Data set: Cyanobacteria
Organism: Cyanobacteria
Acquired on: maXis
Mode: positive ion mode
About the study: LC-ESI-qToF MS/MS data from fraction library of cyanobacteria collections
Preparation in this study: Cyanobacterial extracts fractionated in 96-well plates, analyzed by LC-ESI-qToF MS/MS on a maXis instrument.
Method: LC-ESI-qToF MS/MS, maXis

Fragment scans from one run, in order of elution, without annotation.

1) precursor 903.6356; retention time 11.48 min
159.000 (14%) 227.006 (100%) 295.003 (15%) 363.014 (30%) 431.011 (20%) 460.344 (11%) 462.319 (12%) 499.020 (17%) 505.352 (12%) 519.361 (17%) 520.368 (14%) 522.346 (18%) 522.381 (13%) 567.033 (20%) 575.398 (16%) 592.406 (11%) 593.416 (42%) 595.435 (17%) 608.405 (16%) 624.415 (11%) 625.413 (11%) 635.035 (15%) 703.037 (33%) 771.041 (17%) 869.728 (12%) 871.729 (16%) 901.768 (30%) 901.847 (11%)

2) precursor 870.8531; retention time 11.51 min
158.966 (18%) 159.964 (6%) 175.031 (8%) 207.063 (7%) 226.951 (100%) 253.107 (7%) 294.936 (7%) 320.877 (9%) 352.900 (7%) 362.935 (10%) 365.005 (7%) 365.153 (6%) 366.279 (8%) 430.908 (32%) 465.419 (7%) 494.564 (8%) 498.907 (20%) 510.796 (8%) 566.893 (21%) 593.268 (8%) 635.836 (7%) 732.875 (9%) 770.829 (7%) 831.291 (14%) 832.282 (10%) 834.306 (8%) 867.570 (10%) 868.562 (13%)

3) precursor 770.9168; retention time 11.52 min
158.963 (27%) 226.951 (100%) 261.105 (6%) 289.102 (9%) 294.934 (11%) 296.196 (7%) 345.161 (13%) 362.921 (34%) 379.057 (7%) 417.013 (10%) 430.912 (44%) 431.699 (7%) 431.915 (8%) 473.073 (26%) 494.041 (6%) 494.560 (13%) 497.672 (8%) 498.900 (59%) 499.906 (9%) 549.099 (6%) 566.889 (47%) 612.518 (6%) 634.877 (30%) 635.867 (11%) 638.389 (7%) 666.970 (7%) 698.473 (7%) 702.861 (7%)

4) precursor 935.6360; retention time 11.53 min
158.965 (10%) 226.950 (100%) 242.923 (10%) 311.079 (10%) 362.658 (11%) 362.926 (28%) 365.209 (11%) 388.839 (16%) 430.913 (11%) 431.909 (12%) 456.850 (10%) 490.278 (10%) 494.558 (11%) 495.331 (10%) 534.166 (11%) 536.242 (11%) 543.241 (10%) 576.280 (12%) 606.286 (14%) 634.276 (12%) 634.868 (12%) 635.290 (25%) 636.278 (22%) 640.204 (11%) 679.292 (11%) 707.308 (11%) 770.837 (19%) 932.723 (15%)

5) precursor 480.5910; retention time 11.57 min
171.102 (48%) 198.237 (59%) 227.003 (100%) 228.282 (53%) 240.961 (64%) 277.122 (51%) 292.992 (49%) 324.002 (48%) 343.218 (49%) 371.248 (51%) 373.164 (56%) 390.242 (55%) 411.234 (73%) 441.404 (51%) 478.664 (45%)

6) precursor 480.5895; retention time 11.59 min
162.990 (66%) 174.992 (80%) 227.010 (78%) 244.004 (56%) 256.323 (80%) 282.002 (73%) 282.340 (58%) 292.893 (56%) 308.307 (66%) 316.977 (72%) 352.985 (61%) 363.020 (83%) 367.240 (59%) 371.262 (61%) 380.002 (58%) 388.957 (61%) 431.319 (67%) 439.086 (61%) 441.404 (100%) 457.698 (73%) 462.539 (83%) 475.576 (61%) 477.409 (100%)

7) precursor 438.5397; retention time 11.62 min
128.010 (30%) 180.108 (31%) 200.943 (26%) 230.111 (33%) 242.286 (29%) 243.124 (34%) 257.206 (27%) 264.925 (38%) 265.181 (27%) 283.318 (30%) 301.168 (62%) 305.972 (27%) 357.152 (29%) 368.978 (29%) 371.159 (100%) 372.163 (34%) 378.235 (27%) 389.165 (31%) 392.196 (25%) 393.975 (28%) 398.979 (32%) 406.209 (32%) 420.856 (34%) 436.265 (22%) 436.307 (30%) 436.382 (31%)

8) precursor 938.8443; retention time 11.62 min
106.907 (10%) 158.967 (11%) 174.941 (11%) 200.945 (9%) 226.948 (100%) 327.208 (10%) 362.922 (14%) 430.911 (16%) 498.898 (19%) 542.229 (10%) 551.212 (12%) 555.215 (10%) 566.887 (49%) 578.286 (10%) 607.239 (13%) 630.332 (10%) 634.293 (9%) 634.878 (11%) 635.287 (46%) 636.287 (9%) 637.276 (22%) 685.418 (10%) 702.859 (12%) 770.834 (29%) 862.513 (9%) 901.243 (10%) 935.540 (30%) 936.545 (20%)

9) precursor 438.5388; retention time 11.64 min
184.066 (34%) 221.104 (52%) 281.279 (49%) 301.171 (41%) 301.216 (38%) 302.976 (36%) 306.889 (35%) 310.303 (35%) 339.318 (48%) 357.143 (49%) 371.162 (100%) 372.163 (35%) 373.161 (37%) 373.707 (41%) 384.391 (39%) 389.899 (36%) 436.212 (34%) 436.303 (39%) 436.385 (33%)

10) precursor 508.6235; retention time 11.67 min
158.955 (53%) 215.233 (58%) 226.244 (62%) 226.954 (54%) 242.867 (55%) 256.314 (47%) 273.101 (57%) 315.163 (74%) 370.165 (49%) 371.164 (43%) 373.157 (91%) 399.183 (50%) 439.167 (69%) 439.268 (49%) 440.163 (55%) 442.493 (61%) 444.651 (47%) 447.244 (63%) 454.494 (54%) 464.230 (61%) 492.556 (61%) 496.248 (50%) 503.651 (54%) 505.517 (54%) 506.521 (88%) 506.550 (100%)

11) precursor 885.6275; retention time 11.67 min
158.961 (14%) 226.951 (38%) 257.121 (9%) 294.933 (8%) 337.236 (8%) 362.921 (15%) 366.290 (9%) 409.312 (8%) 430.904 (10%) 437.131 (10%) 485.390 (8%) 494.561 (12%) 522.594 (10%) 533.205 (8%) 533.251 (29%) 535.247 (14%) 568.250 (8%) 589.046 (9%) 592.265 (46%) 593.272 (100%) 593.346 (8%) 594.277 (31%) 595.284 (12%) 702.863 (11%) 867.540 (27%) 868.544 (19%) 869.424 (9%) 883.522 (10%)

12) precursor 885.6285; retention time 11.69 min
158.960 (12%) 226.950 (24%) 244.130 (6%) 308.960 (6%) 337.944 (6%) 356.165 (6%) 362.924 (9%) 430.912 (13%) 447.906 (8%) 466.181 (6%) 498.884 (7%) 524.828 (6%) 533.255 (19%) 534.249 (17%) 566.879 (7%) 581.280 (6%) 592.266 (28%) 593.270 (100%) 594.274 (32%) 595.269 (11%) 596.282 (6%) 629.473 (6%) 702.870 (8%) 867.532 (26%) 868.542 (8%) 869.545 (6%) 882.615 (6%) 883.769 (6%)

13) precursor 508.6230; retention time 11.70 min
72.891 (63%) 106.954 (62%) 184.884 (51%) 186.038 (76%) 235.127 (51%) 240.266 (59%) 252.875 (53%) 256.262 (55%) 257.279 (55%) 284.329 (73%) 285.301 (52%) 296.287 (70%) 301.181 (65%) 304.286 (51%) 311.924 (51%) 371.166 (77%) 373.779 (75%) 374.887 (63%) 379.222 (58%) 381.197 (52%) 437.138 (58%) 439.143 (92%) 467.501 (70%) 504.489 (52%) 505.376 (76%) 505.509 (100%) 506.296 (69%) 506.555 (90%)

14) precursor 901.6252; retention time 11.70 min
158.964 (15%) 176.069 (11%) 226.949 (75%) 236.163 (10%) 362.923 (42%) 430.911 (27%) 435.052 (11%) 461.221 (15%) 498.895 (16%) 519.247 (13%) 520.249 (17%) 533.253 (14%) 549.256 (12%) 558.025 (10%) 566.876 (11%) 592.269 (15%) 593.269 (100%) 594.274 (47%) 595.270 (12%) 634.869 (13%) 702.862 (16%) 770.850 (16%) 825.532 (14%) 838.835 (14%) 869.519 (13%) 884.536 (17%) 885.533 (13%) 898.685 (15%)

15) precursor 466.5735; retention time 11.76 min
159.006 (82%) 177.139 (72%) 227.015 (68%) 228.005 (72%) 245.137 (73%) 327.122 (100%) 378.460 (63%) 385.265 (60%) 390.124 (62%) 404.650 (60%) 408.486 (78%) 409.980 (77%) 463.888 (82%) 464.392 (58%)

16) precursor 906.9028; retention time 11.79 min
158.964 (27%) 226.953 (100%) 227.954 (16%) 294.936 (16%) 362.926 (49%) 430.923 (10%) 439.499 (9%) 489.230 (11%) 498.893 (11%) 517.219 (13%) 518.223 (13%) 539.246 (24%) 540.255 (15%) 549.254 (10%) 557.249 (9%) 577.246 (27%) 578.253 (15%) 615.267 (10%) 634.874 (30%) 663.283 (23%) 664.288 (21%) 702.860 (18%) 770.849 (24%) 838.836 (14%) 885.552 (11%) 902.557 (15%) 903.575 (25%) 904.565 (16%)

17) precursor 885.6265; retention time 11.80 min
158.965 (13%) 226.950 (38%) 258.867 (10%) 303.182 (9%) 332.264 (10%) 353.095 (9%) 362.931 (14%) 430.917 (11%) 459.225 (10%) 460.219 (13%) 487.205 (9%) 495.563 (8%) 498.891 (11%) 533.255 (51%) 534.262 (20%) 558.495 (8%) 563.689 (8%) 577.242 (10%) 590.686 (8%) 592.273 (55%) 593.276 (100%) 593.717 (8%) 594.272 (33%) 606.890 (11%) 702.853 (8%) 752.795 (8%) 867.542 (13%) 883.535 (60%)

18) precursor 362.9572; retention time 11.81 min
90.999 (5%) 159.002 (77%) 160.009 (10%) 215.820 (4%) 227.006 (100%) 228.008 (15%) 229.009 (4%) 282.116 (5%) 293.284 (9%) 321.225 (4%) 349.826 (5%) 360.333 (4%) 360.406 (5%) 361.168 (5%) 361.236 (9%) 361.285 (8%) 361.328 (6%) 361.421 (5%)

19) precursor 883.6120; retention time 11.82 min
201.005 (6%) 224.253 (6%) 227.005 (19%) 295.007 (10%) 297.887 (6%) 315.261 (6%) 363.019 (17%) 371.253 (6%) 432.015 (6%) 493.231 (6%) 494.684 (8%) 533.384 (34%) 534.384 (22%) 535.387 (9%) 548.977 (7%) 561.390 (9%) 575.155 (6%) 590.388 (7%) 592.414 (45%) 593.336 (6%) 593.417 (100%) 593.716 (8%) 594.422 (48%) 595.444 (11%) 771.017 (8%) 867.747 (10%) 881.799 (11%) 883.618 (7%)

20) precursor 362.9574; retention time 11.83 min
130.027 (6%) 132.091 (7%) 159.002 (78%) 159.034 (5%) 193.099 (5%) 200.077 (6%) 227.007 (100%) 228.009 (5%) 295.001 (5%) 320.943 (7%) 360.408 (6%) 361.232 (6%) 361.282 (11%) 361.324 (7%) 361.361 (5%)

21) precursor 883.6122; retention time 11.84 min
135.083 (5%) 175.076 (5%) 227.005 (14%) 228.009 (5%) 363.004 (5%) 378.989 (5%) 425.377 (6%) 438.358 (5%) 458.943 (5%) 517.340 (7%) 517.385 (5%) 520.371 (7%) 531.365 (5%) 532.384 (8%) 533.381 (32%) 534.388 (21%) 560.377 (7%) 561.374 (6%) 567.025 (11%) 592.407 (36%) 593.419 (100%) 594.422 (36%) 594.521 (5%) 595.426 (8%) 635.029 (7%) 811.125 (5%) 881.064 (8%) 881.897 (5%)

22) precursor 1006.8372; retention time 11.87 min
55.028 (12%) 153.085 (10%) 158.998 (21%) 227.006 (100%) 295.006 (21%) 337.284 (10%) 363.013 (20%) 377.264 (10%) 401.011 (9%) 401.174 (11%) 431.012 (31%) 494.681 (37%) 495.687 (24%) 496.690 (18%) 567.020 (19%) 615.066 (9%) 635.020 (16%) 679.398 (10%) 695.006 (9%) 703.046 (26%) 724.422 (9%) 738.685 (9%) 771.039 (26%) 839.045 (14%) 885.799 (9%) 913.493 (9%) 975.050 (16%) 1003.795 (9%)

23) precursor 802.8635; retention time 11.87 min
122.049 (9%) 132.830 (7%) 159.002 (23%) 191.071 (7%) 201.000 (7%) 216.972 (9%) 227.004 (100%) 243.997 (8%) 244.983 (7%) 250.162 (7%) 293.270 (7%) 295.005 (8%) 297.281 (8%) 332.231 (8%) 353.901 (7%) 363.014 (17%) 397.349 (7%) 431.017 (14%) 495.690 (7%) 499.021 (29%) 529.027 (7%) 536.906 (9%) 546.232 (7%) 563.024 (8%) 567.025 (20%) 703.022 (11%) 800.681 (7%) 800.905 (8%)

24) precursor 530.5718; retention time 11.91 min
91.022 (10%) 159.038 (19%) 217.030 (7%) 220.050 (7%) 227.062 (100%) 228.066 (6%) 247.286 (8%) 275.333 (7%) 295.082 (8%) 325.221 (7%) 329.351 (8%) 338.025 (6%) 357.309 (8%) 363.103 (11%) 387.311 (10%) 407.954 (9%) 431.125 (10%) 464.177 (7%) 465.481 (6%) 470.053 (10%) 499.153 (7%) 501.144 (8%) 528.806 (21%)

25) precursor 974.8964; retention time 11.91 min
159.041 (17%) 224.099 (12%) 227.060 (100%) 329.337 (11%) 353.064 (9%) 363.101 (32%) 364.110 (8%) 364.774 (9%) 409.153 (9%) 431.117 (22%) 466.761 (63%) 467.762 (49%) 471.365 (9%) 481.749 (8%) 494.805 (23%) 499.158 (13%) 507.374 (8%) 537.831 (9%) 545.492 (8%) 567.161 (14%) 635.194 (14%) 703.208 (31%) 704.218 (9%) 771.231 (14%) 839.245 (28%) 910.736 (9%) 971.239 (12%) 971.973 (12%)

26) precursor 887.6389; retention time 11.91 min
159.042 (23%) 201.055 (10%) 227.060 (69%) 243.044 (18%) 301.328 (12%) 321.014 (11%) 363.095 (14%) 385.351 (10%) 431.129 (25%) 447.378 (10%) 468.975 (11%) 494.809 (18%) 518.498 (12%) 519.507 (10%) 533.512 (42%) 535.521 (10%) 592.552 (22%) 593.558 (100%) 594.566 (40%) 595.580 (11%) 683.186 (12%) 830.929 (13%) 867.389 (10%) 869.980 (23%) 870.977 (12%) 871.997 (13%) 884.964 (26%) 885.978 (38%)

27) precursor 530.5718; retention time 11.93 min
91.001 (11%) 159.000 (13%) 159.041 (9%) 186.943 (8%) 217.151 (9%) 227.005 (100%) 228.017 (10%) 230.977 (17%) 254.109 (10%) 271.049 (9%) 277.174 (13%) 311.386 (9%) 327.190 (9%) 337.007 (11%) 363.011 (16%) 394.984 (10%) 395.332 (11%) 432.013 (11%) 462.281 (8%) 495.464 (9%) 499.029 (11%) 500.940 (9%) 508.213 (10%) 526.691 (9%) 527.559 (9%) 528.668 (15%) 528.766 (9%) 528.876 (13%)

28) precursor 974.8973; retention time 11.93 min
159.004 (17%) 227.005 (100%) 271.039 (8%) 295.009 (14%) 308.960 (7%) 312.011 (8%) 363.012 (59%) 364.010 (8%) 405.014 (8%) 431.017 (27%) 468.654 (7%) 494.688 (17%) 499.022 (12%) 507.263 (7%) 539.366 (14%) 541.305 (7%) 571.222 (7%) 607.490 (7%) 635.027 (13%) 703.032 (21%) 770.173 (7%) 771.043 (15%) 783.584 (9%) 839.044 (36%) 840.033 (7%) 887.927 (9%) 907.048 (9%) 972.003 (9%)

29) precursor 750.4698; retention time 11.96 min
163.067 (4%) 227.004 (11%) 228.003 (4%) 345.210 (4%) 363.029 (5%) 448.019 (5%) 456.937 (5%) 494.686 (9%) 508.672 (4%) 685.596 (8%) 686.608 (7%) 693.505 (11%) 695.590 (4%) 709.239 (5%) 709.549 (100%) 710.552 (50%) 711.549 (49%) 712.557 (25%) 713.551 (5%) 742.282 (4%) 747.017 (12%) 748.024 (16%) 748.032 (10%)

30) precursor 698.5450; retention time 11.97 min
159.003 (11%) 200.995 (8%) 202.975 (12%) 218.977 (7%) 227.007 (100%) 273.164 (8%) 337.000 (7%) 363.010 (19%) 371.245 (9%) 413.420 (9%) 420.923 (7%) 421.188 (8%) 424.470 (9%) 426.095 (8%) 431.016 (65%) 432.018 (9%) 439.254 (11%) 447.445 (8%) 465.498 (12%) 499.020 (9%) 500.015 (7%) 530.984 (9%) 532.489 (8%) 556.922 (10%) 567.028 (44%) 568.024 (11%) 636.031 (10%) 696.829 (8%)

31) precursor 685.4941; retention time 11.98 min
685.533 (1%) 685.603 (100%)

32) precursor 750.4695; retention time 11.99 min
132.043 (6%) 134.054 (7%) 159.002 (14%) 221.206 (6%) 227.009 (10%) 381.001 (7%) 411.287 (6%) 431.019 (7%) 552.461 (6%) 616.718 (6%) 635.029 (6%) 670.220 (7%) 685.602 (53%) 686.609 (32%) 687.605 (7%) 693.506 (8%) 695.518 (12%) 709.552 (100%) 710.557 (41%) 711.551 (63%) 712.557 (22%) 713.548 (10%) 713.571 (8%) 714.566 (6%) 734.816 (6%) 739.067 (8%) 747.030 (13%) 748.027 (17%)

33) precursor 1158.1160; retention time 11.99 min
159.000 (6%) 227.008 (23%) 228.012 (5%) 295.037 (4%) 363.011 (6%) 406.350 (4%) 425.225 (4%) 431.016 (10%) 431.060 (4%) 450.018 (4%) 461.248 (5%) 494.684 (100%) 495.689 (33%) 496.693 (9%) 499.025 (11%) 686.598 (5%) 703.025 (4%) 975.043 (4%) 1021.905 (4%) 1077.065 (5%) 1155.387 (4%)

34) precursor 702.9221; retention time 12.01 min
158.964 (54%) 226.950 (80%) 227.957 (9%) 228.952 (16%) 263.118 (14%) 265.134 (8%) 284.993 (9%) 294.936 (12%) 345.165 (8%) 362.925 (52%) 363.923 (7%) 368.048 (11%) 389.304 (7%) 430.914 (100%) 431.915 (14%) 432.915 (8%) 439.202 (16%) 495.264 (50%) 498.897 (22%) 551.326 (23%) 566.890 (27%) 586.741 (10%) 634.879 (12%) 663.454 (28%) 669.456 (10%) 685.436 (8%) 699.503 (9%) 701.405 (54%)

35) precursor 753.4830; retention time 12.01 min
226.951 (15%) 249.179 (4%) 294.943 (4%) 327.118 (9%) 440.242 (6%) 485.384 (4%) 499.313 (4%) 522.191 (5%) 526.502 (5%) 530.165 (5%) 640.931 (4%) 653.323 (4%) 672.600 (5%) 683.420 (5%) 685.437 (100%) 685.566 (5%) 685.703 (4%) 686.442 (42%) 687.132 (5%) 687.443 (11%) 688.445 (6%) 693.358 (6%) 695.352 (6%) 709.380 (37%) 710.384 (22%) 711.380 (26%) 712.383 (22%) 727.499 (4%)

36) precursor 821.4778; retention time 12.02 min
136.114 (6%) 153.909 (6%) 157.080 (18%) 157.134 (6%) 158.094 (6%) 158.960 (5%) 160.109 (5%) 161.024 (5%) 161.105 (12%) 162.112 (6%) 163.121 (5%) 226.949 (24%) 362.924 (7%) 363.939 (8%) 430.920 (8%) 566.880 (7%) 572.862 (6%) 617.083 (7%) 671.176 (5%) 685.434 (100%) 686.437 (32%) 687.442 (14%) 688.459 (9%) 692.860 (5%) 715.468 (6%) 789.408 (5%) 817.640 (6%) 819.435 (6%)

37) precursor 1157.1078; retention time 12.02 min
158.963 (9%) 226.953 (23%) 243.942 (4%) 360.023 (5%) 362.922 (7%) 363.922 (4%) 422.878 (4%) 430.917 (10%) 465.209 (5%) 476.105 (4%) 489.518 (5%) 494.447 (4%) 494.565 (100%) 494.678 (5%) 495.568 (53%) 496.575 (7%) 498.898 (23%) 499.936 (6%) 566.906 (5%) 608.429 (6%) 637.184 (5%) 659.557 (5%) 675.343 (4%) 695.166 (5%) 847.982 (6%) 862.874 (5%) 1008.801 (5%) 1091.737 (5%)

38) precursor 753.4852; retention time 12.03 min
159.007 (4%) 227.001 (5%) 235.201 (6%) 363.015 (6%) 431.010 (5%) 685.604 (100%) 686.605 (53%) 687.614 (9%) 709.475 (4%) 709.555 (18%) 710.551 (19%) 711.550 (25%) 712.557 (8%) 713.567 (5%) 715.615 (4%)

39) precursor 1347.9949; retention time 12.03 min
227.006 (9%) 431.015 (6%) 685.602 (100%) 686.609 (77%) 687.605 (22%) 688.630 (6%) 726.640 (5%)

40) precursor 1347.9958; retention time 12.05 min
227.003 (10%) 431.021 (5%) 567.023 (5%) 635.040 (5%) 685.600 (100%) 686.605 (41%) 687.603 (15%)

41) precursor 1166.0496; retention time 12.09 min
226.954 (26%) 263.126 (9%) 309.832 (8%) 326.954 (10%) 342.847 (9%) 362.931 (16%) 380.924 (8%) 420.891 (12%) 439.207 (9%) 489.025 (8%) 495.550 (8%) 499.900 (19%) 506.251 (9%) 551.334 (14%) 566.894 (14%) 583.286 (8%) 624.793 (10%) 685.370 (10%) 685.435 (100%) 686.444 (35%) 687.512 (9%) 688.274 (10%) 837.780 (9%) 954.765 (9%) 1067.313 (9%) 1087.789 (8%) 1135.278 (8%) 1140.755 (10%)

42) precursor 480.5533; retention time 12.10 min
116.051 (22%) 158.958 (46%) 166.041 (30%) 224.908 (22%) 226.950 (28%) 228.231 (78%) 229.229 (26%) 242.283 (25%) 243.936 (31%) 246.169 (27%) 256.264 (100%) 256.299 (31%) 257.264 (36%) 270.316 (25%) 284.295 (22%) 285.299 (42%) 286.210 (28%) 297.282 (21%) 320.887 (22%) 344.030 (25%) 369.381 (22%) 375.849 (21%) 382.693 (23%) 440.174 (22%) 472.360 (23%) 478.455 (22%) 478.494 (35%) 478.545 (51%)

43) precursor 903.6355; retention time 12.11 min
134.019 (5%) 158.963 (9%) 226.950 (100%) 243.154 (7%) 294.939 (11%) 362.929 (22%) 396.425 (5%) 425.140 (5%) 430.910 (14%) 498.907 (7%) 520.243 (7%) 521.248 (9%) 533.252 (8%) 535.319 (7%) 561.295 (5%) 593.280 (10%) 594.275 (8%) 595.268 (5%) 626.261 (7%) 634.871 (25%) 635.898 (7%) 685.427 (8%) 702.862 (18%) 770.854 (12%) 771.848 (6%) 838.824 (10%) 886.590 (5%) 901.539 (7%)

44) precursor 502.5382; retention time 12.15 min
159.040 (29%) 172.077 (10%) 182.178 (12%) 211.936 (10%) 222.157 (11%) 226.932 (11%) 227.059 (100%) 228.062 (11%) 229.068 (10%) 230.060 (11%) 233.153 (10%) 252.989 (13%) 266.095 (13%) 271.085 (11%) 277.311 (12%) 283.711 (12%) 301.363 (11%) 318.895 (12%) 321.013 (10%) 363.096 (13%) 371.325 (10%) 432.131 (10%) 437.450 (12%) 468.512 (14%) 499.605 (15%) 500.034 (15%) 500.604 (25%) 500.758 (43%)

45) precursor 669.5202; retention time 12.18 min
122.127 (10%) 142.878 (9%) 159.001 (44%) 192.182 (11%) 196.169 (9%) 227.005 (100%) 229.008 (9%) 257.027 (10%) 283.334 (10%) 363.013 (43%) 371.252 (9%) 379.006 (10%) 402.033 (10%) 422.002 (10%) 431.016 (18%) 432.039 (9%) 447.408 (10%) 515.029 (10%) 567.022 (16%) 600.049 (9%) 604.997 (9%) 629.524 (9%) 629.565 (13%) 637.030 (11%) 647.617 (13%) 666.791 (11%) 666.869 (9%) 667.569 (15%)

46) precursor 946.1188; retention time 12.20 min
159.001 (65%) 227.003 (73%) 227.063 (68%) 289.206 (77%) 358.288 (59%) 360.400 (59%) 405.103 (59%) 431.014 (87%) 437.063 (62%) 469.671 (85%) 499.030 (69%) 519.927 (62%) 533.390 (77%) 543.099 (58%) 587.065 (63%) 594.422 (79%) 607.540 (62%) 608.387 (59%) 648.482 (59%) 652.004 (63%) 661.638 (58%) 677.031 (70%) 703.025 (61%) 745.041 (59%) 903.775 (59%) 915.776 (100%) 923.743 (69%) 942.822 (75%)

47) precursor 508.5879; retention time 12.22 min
102.137 (39%) 159.040 (70%) 190.140 (28%) 227.060 (83%) 228.070 (48%) 271.181 (29%) 371.337 (70%) 373.985 (34%) 389.241 (39%) 440.375 (45%) 442.454 (30%) 457.057 (34%) 465.246 (34%) 465.508 (28%) 466.722 (28%) 469.100 (28%) 469.561 (28%) 490.958 (37%) 493.815 (33%) 505.547 (28%) 506.509 (53%) 506.771 (100%) 506.807 (27%)

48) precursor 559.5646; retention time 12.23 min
159.037 (57%) 227.063 (100%) 227.103 (75%) 302.106 (57%) 303.291 (81%) 353.053 (57%) 353.083 (62%) 355.064 (60%) 356.077 (65%) 363.104 (59%) 378.161 (53%) 390.408 (57%) 398.439 (51%) 405.422 (74%) 425.329 (62%) 480.739 (60%) 482.764 (54%) 499.155 (75%) 522.817 (69%) 540.804 (66%) 556.612 (59%) 557.340 (53%) 557.713 (74%) 557.759 (35%) 557.843 (66%)

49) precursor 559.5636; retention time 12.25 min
159.039 (41%) 227.058 (100%) 232.239 (41%) 295.090 (60%) 355.303 (41%) 357.316 (49%) 406.419 (61%) 407.110 (50%) 421.088 (38%) 431.122 (61%) 478.765 (40%) 480.740 (44%) 514.625 (41%) 524.601 (43%) 527.070 (47%) 529.559 (40%) 556.118 (43%) 557.130 (69%) 557.714 (58%)

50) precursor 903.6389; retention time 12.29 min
159.037 (15%) 227.059 (100%) 277.313 (9%) 295.075 (9%) 363.102 (43%) 431.119 (19%) 465.436 (10%) 499.140 (12%) 520.485 (13%) 534.492 (10%) 547.492 (17%) 567.161 (14%) 577.521 (9%) 579.532 (20%) 589.518 (20%) 591.534 (11%) 592.541 (17%) 607.545 (43%) 608.552 (21%) 609.564 (13%) 625.550 (9%) 635.184 (22%) 703.202 (21%) 771.225 (20%) 869.970 (16%) 870.969 (17%) 885.976 (10%) 901.990 (18%)

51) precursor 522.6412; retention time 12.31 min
159.031 (34%) 184.016 (34%) 184.975 (61%) 227.058 (76%) 252.989 (36%) 260.147 (30%) 319.025 (29%) 321.016 (49%) 330.998 (31%) 387.398 (30%) 405.194 (26%) 444.105 (34%) 444.844 (31%) 453.411 (28%) 457.245 (32%) 464.345 (39%) 480.745 (100%) 492.780 (39%) 499.253 (28%) 507.410 (32%) 513.075 (26%) 520.658 (28%) 520.828 (43%) 521.090 (45%)
